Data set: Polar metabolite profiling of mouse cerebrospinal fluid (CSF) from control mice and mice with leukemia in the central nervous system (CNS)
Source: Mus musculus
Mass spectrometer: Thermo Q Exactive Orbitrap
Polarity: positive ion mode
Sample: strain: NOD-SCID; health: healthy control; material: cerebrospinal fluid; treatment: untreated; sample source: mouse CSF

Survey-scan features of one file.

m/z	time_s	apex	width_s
278.086	688	8.4e6	6
111.091	688	7.5e6	275
249.107	688	7.0e6	8
114.066	688	6.3e6	6
173.092	688	6.2e6	6
310.112	688	4.8e6	6
263.123	688	4.7e6	10
213.086	688	4.4e6	6
201.087	688	3.9e6	6
215.102	688	3.5e6	6
292.102	688	3.4e6	6
232.081	688	3.4e6	6
321.092	688	3.1e6	6
227.102	688	3.0e6	6
195.076	688	3.0e6	6
442.062	688	2.9e6	6
190.107	688	2.9e6	6
296.097	688	2.8e6	6
113.071	688	2.7e6	6
219.097	688	2.7e6	8
206.066	689	9.8e6	16
74.096	691	3.5e7	18
236.076	694	2.4e7	13
74.096	702	3.8e7	16
364.098	707	6.9e6	11
310.112	710	6.1e6	18
278.086	712	5.9e6	13
164.067	713	3.2e6	16
123.040	715	4.7e6	16
195.025	715	3.3e6	13
366.066	715	2.7e6	21
189.159	716	1.9e7	14
147.076	718	7.3e6	6
132.077	718	4.9e6	6
203.102	718	3.0e6	10
165.087	718	2.9e6	10
100.087	720	3.3e6	30
74.096	721	3.5e7	19
115.123	721	5.0e6	193
101.071	723	1.4e7	35
74.096	731	3.2e7	8
250.055	745	2.9e6	14
74.096	750	3.4e7	42
161.128	753	4.1e6	16
139.123	758	5.6e6	640
132.077	758	5.2e6	6
147.076	758	4.5e6	6
184.181	758	2.7e6	464
250.037	782	5.4e6	15
74.096	787	3.4e7	6
74.096	791	3.3e7	6
115.123	791	5.2e6	56
147.113	792	2.9e7	19
246.181	792	8.8e6	19
118.086	792	5.1e6	10
130.086	794	1.5e7	19
155.127	794	5.5e6	18
74.096	802	3.4e7	8
118.086	802	5.4e6	13
113.107	803	1.2e7	248
74.096	805	3.5e7	18
88.075	812	3.1e6	11
175.119	820	1.6e8	23
83.060	821	2.7e6	11
185.127	824	3.8e7	21
74.096	829	3.7e7	10
113.107	829	1.3e7	214
115.123	829	6.2e6	79
111.092	829	4.9e6	75
88.076	829	3.2e6	57
118.086	834	5.7e6	32
74.096	836	3.4e7	19
74.096	852	2.9e7	6
74.096	860	3.1e7	16
118.086	870	5.5e6	39
74.096	878	3.1e7	11
74.096	881	3.1e7	8
115.123	893	5.5e6	55
74.096	909	3.1e7	19
118.086	910	5.3e6	41
111.092	910	4.1e6	24
74.096	919	2.7e7	8
111.091	919	3.9e6	10
74.096	927	2.9e7	11
111.092	927	3.6e6	6
118.086	935	5.3e6	8
88.076	935	3.2e6	146
74.096	943	3.0e7	23
115.123	943	5.7e6	41
111.092	943	3.9e6	44
176.103	956	3.6e6	29
74.096	958	2.5e7	6
118.086	961	5.3e6	31
74.096	964	2.8e7	13
74.096	972	2.6e7	10
74.096	982	2.4e7	31
164.103	990	2.8e6	55
118.086	1003	5.3e6	52
74.096	1005	2.7e7	28
115.123	1005	5.4e6	49
135.076	1011	3.2e6	26
165.087	1014	2.3e7	27
234.076	1021	2.9e6	29
128.948	1026	3.7e6	14
811.800	1032	2.9e6	29
800.809	1034	6.4e6	35
508.845	1035	1.6e7	35
614.809	1035	1.2e7	32
804.756	1035	5.2e6	32
764.736	1035	5.1e6	30
826.737	1035	4.6e6	29
698.764	1035	4.0e6	32
928.756	1035	3.0e6	30
314.902	1037	1.3e7	36
592.801	1037	1.1e7	32
420.866	1037	7.9e6	36
782.773	1037	6.4e6	30
906.774	1037	5.6e6	32
340.881	1038	9.5e7	36
208.938	1038	1.8e7	43
636.791	1038	1.2e7	32
354.894	1038	5.1e6	33
844.772	1038	3.7e6	29
864.782	1038	3.1e6	24
707.809	1038	2.9e6	25
128.953	1040	5.9e8	46
234.917	1040	1.8e8	43
274.909	1040	1.7e8	41
380.873	1040	6.7e7	36
446.845	1040	4.8e7	35
486.837	1040	2.9e7	33
552.809	1040	2.8e7	32
570.845	1040	1.5e7	36
530.827	1040	1.3e7	35
592.827	1040	1.3e7	35
676.809	1040	1.1e7	33
658.772	1040	1.1e7	30
698.791	1040	1.0e7	32
720.773	1040	6.3e6	32
358.891	1040	5.9e6	36
760.791	1040	5.1e6	32
884.792	1040	5.1e6	33
742.755	1040	3.5e6	30
780.800	1040	2.8e6	29
318.899	1041	3.9e7	41
402.881	1041	3.1e7	40
424.863	1041	2.8e7	36
486.863	1041	1.7e7	36
654.827	1041	1.2e7	35
632.845	1041	1.0e7	36
548.864	1041	9.8e6	40
716.827	1041	9.6e6	33
738.809	1041	8.7e6	32
526.882	1041	8.6e6	40
822.791	1041	8.1e6	30
128.957	1041	3.2e6	35
610.863	1041	2.9e6	38
168.946	1043	7.3e7	46
296.917	1043	1.5e7	43
464.881	1043	1.3e7	40
380.899	1043	9.8e6	40
212.935	1043	4.1e6	44
853.791	1043	2.7e6	30
252.927	1045	1.1e7	43
105.042	1045	3.6e6	35
341.884	1045	3.6e6	36
694.845	1045	3.4e6	36
128.958	1048	4.7e6	44
130.957	1048	3.7e6	44
462.819	1057	4.1e6	21
356.855	1060	8.8e6	22
396.847	1060	6.3e6	22
334.873	1060	3.9e6	22
250.891	1065	1.7e7	24
290.883	1065	1.4e7	22
184.920	1065	7.1e6	24
144.927	1067	5.0e7	26
78.956	1067	3.2e6	16
160.901	1072	4.0e6	21
74.096	1073	1.1e7	18
74.096	1086	1.2e7	7
74.096	1108	1.4e7	26
118.086	1114	5.0e6	82
74.096	1116	1.3e7	7
128.953	1130	4.5e6	38
74.096	1137	1.5e7	16
74.096	1147	1.3e7	5
74.096	1152	1.4e7	10
74.096	1158	1.2e7	11
74.096	1178	1.2e7	8
118.086	1180	4.8e6	10
74.096	1181	1.3e7	7
74.096	1186	1.2e7	7
74.096	1191	1.4e7	21
118.086	1191	4.6e6	10
74.096	1194	1.1e7	7
74.096	1207	1.2e7	11
74.096	1212	1.3e7	5
74.096	1217	1.2e7	7
74.096	1227	1.1e7	8
74.096	1235	1.2e7	8
128.953	1252	2.8e6	33
